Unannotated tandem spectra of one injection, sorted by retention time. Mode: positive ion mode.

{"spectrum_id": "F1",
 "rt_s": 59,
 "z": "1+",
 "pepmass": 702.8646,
 "productMz": [226.951, 158.964, 90.977, 362.926, 430.914, 294.939],
 "int": [100, 50, 38, 20, 6, 5]}

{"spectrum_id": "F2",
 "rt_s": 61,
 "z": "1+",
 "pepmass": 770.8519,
 "productMz": [226.952, 158.964, 90.977, 362.926, 430.914, 294.938],
 "int": [100, 49, 37, 20, 12, 4]}

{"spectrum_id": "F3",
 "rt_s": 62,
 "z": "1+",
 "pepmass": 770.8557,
 "productMz": [226.952, 158.964, 90.977, 362.926, 430.915, 294.940],
 "int": [100, 44, 33, 21, 12, 4]}

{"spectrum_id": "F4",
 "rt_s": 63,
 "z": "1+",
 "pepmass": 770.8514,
 "productMz": [226.952, 158.964, 90.977, 362.926, 311.956, 430.913, 311.925, 77.986, 398.253, 663.263, 542.047, 77.982, 256.798, 607.564, 175.102, 193.892],
 "int": [100, 51, 39, 21, 13, 10, 9, 6, 5, 5, 5, 5, 5, 4, 4, 4]}

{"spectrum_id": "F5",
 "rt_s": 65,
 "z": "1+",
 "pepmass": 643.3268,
 "productMz": [643.325, 543.309, 508.270, 525.297, 425.198, 443.209, 490.262, 84.082, 625.311, 507.288, 426.184, 497.217, 525.221, 136.866, 279.863, 445.530, 158.965, 333.676],
 "int": [100, 29, 12, 9, 5, 5, 4, 4, 3, 3, 3, 3, 2, 2, 2, 2, 2, 2]}

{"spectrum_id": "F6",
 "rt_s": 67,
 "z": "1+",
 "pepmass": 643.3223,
 "productMz": [643.325, 543.309, 525.298, 508.273, 443.210, 426.182, 490.261, 425.198, 497.219, 84.082, 507.290, 571.519, 525.225, 467.219, 469.369, 169.038, 243.187, 83.114],
 "int": [100, 32, 11, 8, 6, 5, 5, 4, 4, 4, 3, 3, 2, 2, 2, 2, 2, 2]}

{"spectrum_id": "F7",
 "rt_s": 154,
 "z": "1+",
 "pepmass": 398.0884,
 "productMz": [398.088, 301.036, 199.016, 283.025, 311.737, 311.776, 185.002, 313.036, 77.945, 77.930, 166.990, 77.941, 210.010, 157.990, 216.021, 333.025, 311.805, 338.067],
 "int": [100, 17, 14, 8, 7, 6, 5, 5, 4, 4, 4, 4, 4, 4, 3, 3, 3, 3]}

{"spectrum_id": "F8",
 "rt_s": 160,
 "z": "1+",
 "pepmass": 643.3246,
 "productMz": [643.324, 543.308, 508.270, 525.297, 426.178, 425.196, 525.217, 443.208, 257.794, 183.060, 563.245, 599.130, 108.148],
 "int": [100, 33, 15, 8, 6, 6, 6, 5, 4, 4, 4, 3, 3]}

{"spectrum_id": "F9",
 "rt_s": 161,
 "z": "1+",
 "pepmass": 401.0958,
 "productMz": [401.096, 383.124, 281.092, 323.104, 341.112, 198.018, 143.012, 373.100, 225.017, 98.976, 226.051, 140.995, 116.986, 299.103, 237.029, 181.028, 328.080, 282.079],
 "int": [100, 60, 18, 17, 13, 13, 12, 11, 11, 10, 10, 10, 6, 6, 6, 6, 6, 6]}

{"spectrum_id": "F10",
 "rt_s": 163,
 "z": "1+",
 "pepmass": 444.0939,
 "productMz": [398.089, 301.036, 199.017, 403.091, 283.026, 157.991, 333.027, 182.015, 216.021, 311.706, 311.676, 166.991, 185.001, 309.040, 313.036],
 "int": [100, 14, 12, 9, 8, 5, 4, 4, 4, 4, 3, 3, 3, 3, 3]}

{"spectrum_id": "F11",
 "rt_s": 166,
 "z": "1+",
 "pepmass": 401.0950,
 "productMz": [401.095, 383.125, 341.115, 281.093, 225.017, 140.996, 198.018, 181.028, 311.777, 323.103, 373.103, 143.011, 226.050, 311.748, 173.994, 199.039, 169.028, 267.030],
 "int": [100, 46, 16, 15, 12, 11, 11, 10, 10, 9, 9, 8, 8, 8, 8, 7, 7, 7]}

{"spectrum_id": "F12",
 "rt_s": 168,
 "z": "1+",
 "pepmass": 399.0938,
 "productMz": [399.091, 201.032, 199.017, 321.064, 303.054, 272.033, 183.022, 112.076, 131.974, 262.028, 280.037, 284.032, 266.022, 184.006, 238.027, 226.027, 294.053, 312.064],
 "int": [100, 59, 48, 42, 34, 23, 22, 20, 20, 18, 18, 18, 18, 16, 14, 14, 13, 13]}

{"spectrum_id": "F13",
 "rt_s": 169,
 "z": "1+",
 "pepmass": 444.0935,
 "productMz": [398.088, 199.017, 301.035, 403.094, 313.037, 283.027, 182.014, 210.010, 216.021],
 "int": [100, 15, 10, 6, 6, 4, 4, 4, 3]}

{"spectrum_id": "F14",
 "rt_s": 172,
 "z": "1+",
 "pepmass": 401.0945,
 "productMz": [401.095, 383.125, 281.093, 140.996, 341.112, 323.103, 198.018, 373.102, 311.745, 181.029, 143.012, 225.018, 98.976, 226.049, 201.017, 311.774, 268.028, 383.085],
 "int": [100, 54, 20, 17, 14, 12, 11, 10, 9, 8, 8, 8, 8, 8, 7, 7, 6, 6]}

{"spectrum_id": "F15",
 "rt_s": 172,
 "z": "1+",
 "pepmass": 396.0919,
 "productMz": [396.093, 197.021, 299.040, 281.029, 307.046, 179.011, 155.995, 129.979, 289.036, 250.049, 263.017, 119.842],
 "int": [100, 13, 12, 6, 5, 5, 5, 5, 4, 3, 3, 3]}

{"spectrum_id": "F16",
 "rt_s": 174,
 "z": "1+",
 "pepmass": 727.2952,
 "productMz": [383.124, 281.093, 341.114, 401.133, 323.103, 727.293, 280.061, 299.103, 226.051, 263.083, 236.072, 181.029, 199.039, 86.994, 298.019, 244.065, 151.139, 116.986],
 "int": [100, 22, 21, 19, 17, 11, 8, 6, 5, 5, 4, 4, 4, 4, 4, 4, 3, 3]}

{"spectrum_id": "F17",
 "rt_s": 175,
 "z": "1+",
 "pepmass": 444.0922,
 "productMz": [398.088, 301.036, 199.016, 403.091, 283.024, 157.990, 313.036, 333.025, 309.041],
 "int": [100, 16, 14, 11, 5, 4, 4, 3, 3]}

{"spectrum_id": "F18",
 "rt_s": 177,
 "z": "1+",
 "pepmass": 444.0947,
 "productMz": [398.088, 301.036, 199.017, 403.092, 241.015, 283.025, 313.036, 157.990, 185.001, 333.025, 224.995, 182.014],
 "int": [100, 12, 12, 8, 4, 4, 4, 4, 4, 4, 3, 3]}

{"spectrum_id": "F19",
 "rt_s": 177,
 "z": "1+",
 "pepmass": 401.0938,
 "productMz": [401.095, 383.124, 281.092, 341.111, 140.996, 226.049, 323.103, 181.028, 299.103, 198.018, 225.018, 185.023, 373.105, 267.029, 98.976, 203.033, 143.012, 296.055],
 "int": [100, 55, 22, 16, 15, 13, 12, 11, 11, 11, 8, 6, 6, 6, 6, 6, 6, 5]}

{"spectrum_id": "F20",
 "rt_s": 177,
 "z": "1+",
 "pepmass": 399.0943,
 "productMz": [399.091, 201.032, 199.017, 321.064, 303.054, 272.033, 112.076, 266.022, 183.022, 131.975, 262.028, 284.032, 280.038, 226.027, 184.006, 294.053, 238.027, 227.011],
 "int": [100, 61, 49, 40, 28, 26, 21, 21, 20, 19, 19, 18, 17, 15, 15, 13, 11, 11]}

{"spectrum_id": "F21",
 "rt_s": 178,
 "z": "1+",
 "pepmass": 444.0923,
 "productMz": [398.089, 301.036, 199.016, 403.093, 313.035, 283.026, 157.990, 241.015, 185.001],
 "int": [100, 13, 12, 7, 5, 5, 5, 4, 3]}

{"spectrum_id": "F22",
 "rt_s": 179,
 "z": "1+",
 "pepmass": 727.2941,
 "productMz": [383.124, 401.135, 281.092, 323.104, 341.116, 727.291, 280.062, 299.104, 187.072],
 "int": [100, 28, 19, 17, 12, 7, 7, 5, 4]}

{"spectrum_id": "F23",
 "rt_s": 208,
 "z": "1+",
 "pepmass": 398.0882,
 "productMz": [398.088, 301.035, 199.017, 266.083, 283.025, 311.815, 265.079, 77.955, 77.951, 224.995, 311.847, 182.014, 166.990, 77.947, 311.785, 291.031, 216.020, 327.051],
 "int": [100, 15, 12, 6, 5, 5, 5, 5, 4, 4, 4, 4, 3, 3, 3, 3, 3, 3]}

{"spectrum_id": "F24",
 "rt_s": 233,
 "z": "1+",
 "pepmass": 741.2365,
 "productMz": [741.239, 569.154, 398.086, 370.093, 397.069, 541.157, 201.033, 226.029, 455.108, 713.238, 266.023, 91.947, 199.017, 297.066, 242.022, 406.789, 138.972, 84.007],
 "int": [100, 31, 20, 17, 11, 10, 9, 9, 9, 8, 8, 7, 7, 7, 6, 6, 6, 5]}

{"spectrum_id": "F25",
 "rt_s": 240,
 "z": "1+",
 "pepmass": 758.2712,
 "productMz": [741.237, 569.154, 398.087, 370.093, 201.033, 455.113, 541.160, 512.131, 713.233, 397.067, 427.114, 226.028, 586.177, 723.234, 199.017, 112.076, 521.258],
 "int": [100, 19, 15, 10, 8, 6, 6, 5, 5, 5, 4, 4, 4, 4, 4, 4, 3]}

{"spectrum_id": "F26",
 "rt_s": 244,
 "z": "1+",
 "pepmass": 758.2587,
 "productMz": [741.236, 569.154, 398.088, 370.093, 541.157, 201.033, 713.241, 512.130, 397.066, 455.112, 199.017, 311.813, 586.182, 77.954, 184.958],
 "int": [100, 17, 14, 10, 6, 6, 5, 5, 5, 5, 5, 4, 4, 3, 3]}

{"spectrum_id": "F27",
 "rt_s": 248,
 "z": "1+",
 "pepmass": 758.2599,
 "productMz": [741.238, 569.153, 398.088, 370.093, 455.112, 741.114, 541.158, 183.021, 268.038, 683.878, 397.066, 341.051, 139.036],
 "int": [100, 16, 16, 12, 9, 7, 6, 5, 4, 4, 4, 4, 3]}

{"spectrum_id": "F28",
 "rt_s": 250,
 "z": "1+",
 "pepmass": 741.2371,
 "productMz": [741.238, 569.153, 398.088, 370.093, 541.158, 455.111, 201.032, 512.131, 199.017, 713.245, 112.076, 397.066, 427.118, 256.039, 240.044, 226.029, 278.060, 268.040],
 "int": [100, 33, 25, 17, 13, 13, 12, 11, 9, 8, 7, 7, 6, 6, 5, 5, 5, 4]}

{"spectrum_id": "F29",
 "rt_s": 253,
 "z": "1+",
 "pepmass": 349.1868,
 "productMz": [349.185, 166.123, 156.077, 194.118, 110.072, 110.060, 190.098, 331.176, 98.060, 218.092, 84.081],
 "int": [100, 96, 33, 18, 14, 10, 10, 8, 7, 4, 4]}

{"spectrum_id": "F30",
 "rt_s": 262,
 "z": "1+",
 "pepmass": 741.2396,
 "productMz": [741.236, 398.088, 569.157, 370.093, 201.033, 455.110, 713.242, 199.016, 168.101, 407.025, 268.038, 710.172, 501.532, 512.132, 196.207, 112.076, 80.974],
 "int": [100, 33, 31, 17, 12, 10, 9, 9, 8, 8, 7, 6, 6, 6, 6, 5, 4]}

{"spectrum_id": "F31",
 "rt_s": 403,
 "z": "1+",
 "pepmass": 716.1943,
 "productMz": [252.087, 224.055, 137.023, 206.045, 196.061, 178.050, 242.066, 185.092, 321.109, 311.883, 311.846, 150.055, 475.135, 270.097, 134.082],
 "int": [100, 76, 37, 23, 19, 15, 6, 5, 4, 4, 4, 4, 4, 3, 3]}

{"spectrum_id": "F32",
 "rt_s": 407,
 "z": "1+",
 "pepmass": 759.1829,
 "productMz": [759.182, 623.167, 405.124, 404.114, 348.067, 540.128, 361.096, 311.887, 311.917, 77.977, 77.980, 194.081, 365.070, 311.854, 308.010, 663.043, 385.709, 473.555],
 "int": [100, 79, 52, 33, 28, 19, 14, 11, 11, 7, 6, 6, 6, 6, 6, 6, 5, 5]}

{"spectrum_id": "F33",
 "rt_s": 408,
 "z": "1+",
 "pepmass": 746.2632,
 "productMz": [474.233, 746.266, 610.249, 430.206, 373.184, 294.191, 338.219, 645.087, 698.162],
 "int": [100, 73, 62, 42, 7, 4, 3, 3, 3]}

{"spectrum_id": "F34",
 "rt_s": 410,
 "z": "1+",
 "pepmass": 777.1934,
 "productMz": [597.152, 641.178, 540.132, 462.144, 777.191, 405.122, 379.107, 461.135, 404.116, 488.122, 733.171, 361.096, 348.067, 347.057, 444.107, 623.159, 377.091, 507.117],
 "int": [100, 38, 38, 31, 22, 20, 16, 12, 11, 10, 9, 9, 9, 8, 7, 7, 6, 5]}

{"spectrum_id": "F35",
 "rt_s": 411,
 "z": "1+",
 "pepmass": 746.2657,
 "productMz": [746.264, 474.233, 610.248, 430.206, 373.186, 566.222, 311.897, 77.975, 386.181, 500.215, 592.233, 684.288, 77.979, 311.867, 430.017, 571.250, 577.826, 237.168],
 "int": [100, 87, 64, 49, 26, 10, 10, 7, 7, 6, 6, 6, 6, 6, 5, 5, 5, 5]}

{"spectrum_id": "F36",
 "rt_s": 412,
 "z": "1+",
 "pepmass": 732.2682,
 "productMz": [578.243, 714.254, 495.204, 732.270, 141.102, 478.178, 194.081, 596.248, 137.024, 477.188, 311.902, 285.106, 521.180, 77.973, 77.977, 311.932, 614.675, 301.990],
 "int": [100, 56, 53, 30, 20, 17, 11, 11, 10, 9, 8, 7, 7, 7, 7, 7, 6, 5]}

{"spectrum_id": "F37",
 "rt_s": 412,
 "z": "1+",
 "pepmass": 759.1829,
 "productMz": [759.183, 623.167, 405.122, 348.064, 404.114, 540.131, 361.098, 347.056, 365.067, 194.081, 137.023, 308.009, 488.161, 321.076, 141.103, 389.092, 330.054, 471.132],
 "int": [100, 77, 47, 27, 27, 12, 10, 8, 8, 7, 6, 5, 4, 4, 4, 3, 3, 3]}

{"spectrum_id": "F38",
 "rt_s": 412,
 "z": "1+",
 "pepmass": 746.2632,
 "productMz": [746.265, 474.233, 610.247, 430.207, 373.185, 566.221, 386.179, 311.894, 311.923, 311.865, 329.159, 77.971, 237.169, 77.974, 138.850, 360.384, 623.234, 418.830],
 "int": [100, 78, 54, 51, 38, 10, 10, 8, 7, 7, 7, 6, 6, 6, 5, 5, 5, 5]}

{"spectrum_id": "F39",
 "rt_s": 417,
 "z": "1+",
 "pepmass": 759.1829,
 "productMz": [759.183, 623.167, 405.122, 404.114, 348.064, 540.132, 361.100, 347.058, 194.082, 471.134, 308.009, 365.067, 137.024, 443.106, 311.869, 141.103, 77.976, 330.055],
 "int": [100, 78, 44, 31, 26, 11, 10, 6, 6, 5, 4, 4, 4, 4, 4, 4, 4, 3]}

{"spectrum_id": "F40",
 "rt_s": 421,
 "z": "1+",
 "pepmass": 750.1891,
 "productMz": [750.189, 513.125, 531.136, 495.116, 549.149, 487.111, 476.096, 141.103, 96.081, 456.072, 597.145, 455.086, 496.099],
 "int": [100, 60, 28, 5, 3, 3, 3, 3, 2, 2, 2, 2, 2]}

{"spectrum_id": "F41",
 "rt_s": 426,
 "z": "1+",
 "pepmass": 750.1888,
 "productMz": [750.189, 513.125, 531.135, 311.891, 495.110, 456.065, 77.974, 311.857, 311.921, 77.969, 549.145, 374.020, 487.111, 597.147, 155.817, 658.035, 77.965],
 "int": [100, 58, 25, 7, 5, 4, 4, 4, 4, 3, 3, 3, 3, 3, 2, 2, 2]}

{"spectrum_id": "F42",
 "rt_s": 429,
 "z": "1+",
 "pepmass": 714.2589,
 "productMz": [714.258, 578.244, 477.195, 478.181, 495.203, 521.187, 285.105, 137.023, 141.102, 311.896, 77.971, 194.082, 311.863, 77.967, 439.132, 192.066, 311.821, 338.985],
 "int": [100, 29, 12, 11, 11, 11, 8, 8, 8, 8, 8, 7, 7, 5, 4, 4, 4, 3]}

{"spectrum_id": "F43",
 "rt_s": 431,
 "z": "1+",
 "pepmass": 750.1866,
 "productMz": [750.189, 513.125, 531.136, 311.865, 311.900, 77.968, 77.972, 77.976, 77.963, 203.047, 463.106, 358.799, 312.363, 249.103, 494.518, 218.764, 311.826],
 "int": [100, 58, 30, 13, 10, 7, 7, 6, 6, 5, 5, 4, 4, 4, 4, 4, 4]}

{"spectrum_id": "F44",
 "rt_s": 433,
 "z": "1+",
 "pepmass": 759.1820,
 "productMz": [759.181, 623.168, 405.123, 348.064, 404.115, 311.880, 77.971, 311.846, 311.910, 77.967, 365.067, 446.960, 557.396, 137.024, 405.172, 304.050, 281.326, 222.882],
 "int": [100, 68, 39, 20, 19, 17, 13, 12, 10, 10, 8, 7, 7, 7, 7, 6, 6, 6]}

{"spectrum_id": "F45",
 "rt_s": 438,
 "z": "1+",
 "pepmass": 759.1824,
 "productMz": [759.182, 623.167, 405.123, 404.115, 348.065, 540.129, 311.898, 361.095, 311.868, 137.024, 365.066, 77.972, 347.057, 311.927, 399.904, 700.372, 77.968, 288.888],
 "int": [100, 89, 53, 33, 26, 12, 11, 11, 11, 10, 10, 10, 10, 9, 7, 6, 6, 6]}

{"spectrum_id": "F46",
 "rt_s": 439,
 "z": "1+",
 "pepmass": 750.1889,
 "productMz": [750.188, 513.125, 531.134, 311.910, 311.882, 311.852, 495.111, 137.089, 133.942, 446.694, 277.117, 164.199],
 "int": [100, 49, 22, 11, 11, 8, 7, 6, 6, 6, 6, 5]}

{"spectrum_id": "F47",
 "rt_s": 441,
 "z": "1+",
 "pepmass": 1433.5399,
 "productMz": [728.254, 592.238, 548.213, 456.222, 399.200, 311.883, 373.182],
 "int": [100, 68, 20, 8, 7, 3, 3]}

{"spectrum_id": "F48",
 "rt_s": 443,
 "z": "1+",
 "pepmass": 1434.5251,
 "productMz": [728.254, 729.257, 592.239, 593.241, 548.210, 549.214, 456.222, 399.202, 311.916, 400.204, 1075.850, 311.860, 302.895, 346.823, 1107.702, 412.196, 77.966, 736.726],
 "int": [100, 99, 76, 54, 20, 10, 8, 6, 6, 6, 5, 4, 4, 4, 4, 4, 4, 4]}

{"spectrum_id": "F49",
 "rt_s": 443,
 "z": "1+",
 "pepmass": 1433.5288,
 "productMz": [728.253, 592.238, 548.211, 456.221, 399.201, 373.183],
 "int": [100, 58, 17, 7, 7, 3]}

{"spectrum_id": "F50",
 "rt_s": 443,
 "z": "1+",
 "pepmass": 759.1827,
 "productMz": [759.183, 623.167, 405.122, 348.064, 404.114, 540.129, 361.099, 194.081, 347.056, 137.023, 365.067, 308.010, 568.124, 471.132, 431.099, 141.102, 522.119, 374.082],
 "int": [100, 83, 43, 27, 23, 10, 9, 8, 7, 7, 7, 6, 5, 4, 4, 4, 4, 4]}

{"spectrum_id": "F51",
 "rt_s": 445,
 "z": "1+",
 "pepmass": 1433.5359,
 "productMz": [728.254, 592.238, 548.210, 456.222, 399.201, 1030.850, 1312.756, 311.866, 311.836, 77.967, 383.034, 373.183],
 "int": [100, 55, 16, 8, 8, 5, 4, 4, 4, 4, 3, 3]}

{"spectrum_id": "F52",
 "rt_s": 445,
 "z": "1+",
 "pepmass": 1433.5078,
 "productMz": [728.255, 592.239, 548.212, 456.225, 399.201, 1078.720, 1115.213, 425.339, 893.678, 330.046],
 "int": [100, 68, 17, 7, 7, 5, 5, 4, 4, 4]}

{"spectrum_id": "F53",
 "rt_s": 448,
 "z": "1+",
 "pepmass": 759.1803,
 "productMz": [759.183, 623.168, 405.122, 348.064, 404.114, 361.097, 540.134, 365.068, 347.058, 194.082, 137.024, 387.076, 348.026, 330.054, 374.080, 291.005, 321.078, 568.121],
 "int": [100, 74, 39, 25, 24, 9, 9, 7, 6, 5, 5, 5, 3, 3, 3, 3, 3, 3]}

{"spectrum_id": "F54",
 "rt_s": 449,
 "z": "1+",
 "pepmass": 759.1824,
 "productMz": [759.183, 623.167, 405.122, 348.065, 404.114, 540.134, 361.097, 347.056, 194.081, 365.067, 308.010, 321.078, 403.105, 623.270, 141.102, 322.085, 488.153, 470.122],
 "int": [100, 76, 46, 26, 20, 11, 8, 6, 6, 6, 6, 6, 5, 4, 4, 4, 4, 3]}

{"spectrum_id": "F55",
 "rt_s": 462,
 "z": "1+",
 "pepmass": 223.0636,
 "productMz": [223.064, 140.962, 112.967, 158.972, 209.012, 149.023, 96.972, 77.966, 207.031, 117.946, 77.962, 123.117, 181.989, 95.086, 176.982, 81.071, 99.936, 205.160],
 "int": [100, 50, 38, 29, 16, 14, 11, 6, 6, 6, 5, 5, 5, 4, 4, 4, 4, 4]}

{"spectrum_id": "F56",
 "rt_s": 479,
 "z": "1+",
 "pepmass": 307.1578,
 "productMz": [229.002, 307.158, 214.986, 257.032, 213.006, 219.988, 255.053, 230.981, 247.011, 241.038, 232.998, 197.012, 239.060, 198.992, 261.016, 243.068, 267.091, 248.992],
 "int": [100, 46, 41, 30, 22, 16, 16, 16, 15, 14, 11, 10, 10, 9, 8, 8, 7, 7]}

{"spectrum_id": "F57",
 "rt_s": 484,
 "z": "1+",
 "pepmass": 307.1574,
 "productMz": [229.002, 307.158, 214.986, 257.033, 255.054, 213.007, 247.011, 241.038, 219.988, 239.058, 197.012, 232.997, 198.991, 261.015, 230.981, 225.042, 283.085, 267.090],
 "int": [100, 44, 40, 27, 20, 18, 17, 13, 13, 13, 10, 9, 8, 8, 7, 7, 6, 6]}

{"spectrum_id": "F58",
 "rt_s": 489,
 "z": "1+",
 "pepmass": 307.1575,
 "productMz": [229.001, 307.158, 214.986, 257.033, 213.007, 255.054, 247.012, 239.058, 241.039, 230.980, 225.043, 197.012, 232.998, 219.989, 198.991, 283.085, 203.028, 248.992],
 "int": [100, 50, 40, 33, 25, 20, 18, 18, 14, 13, 13, 13, 12, 10, 9, 8, 7, 6]}

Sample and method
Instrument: Q Exactive
Run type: standard
Dose: 1 uM iron
Material: siderophore standard mixture
Ph: 2
Data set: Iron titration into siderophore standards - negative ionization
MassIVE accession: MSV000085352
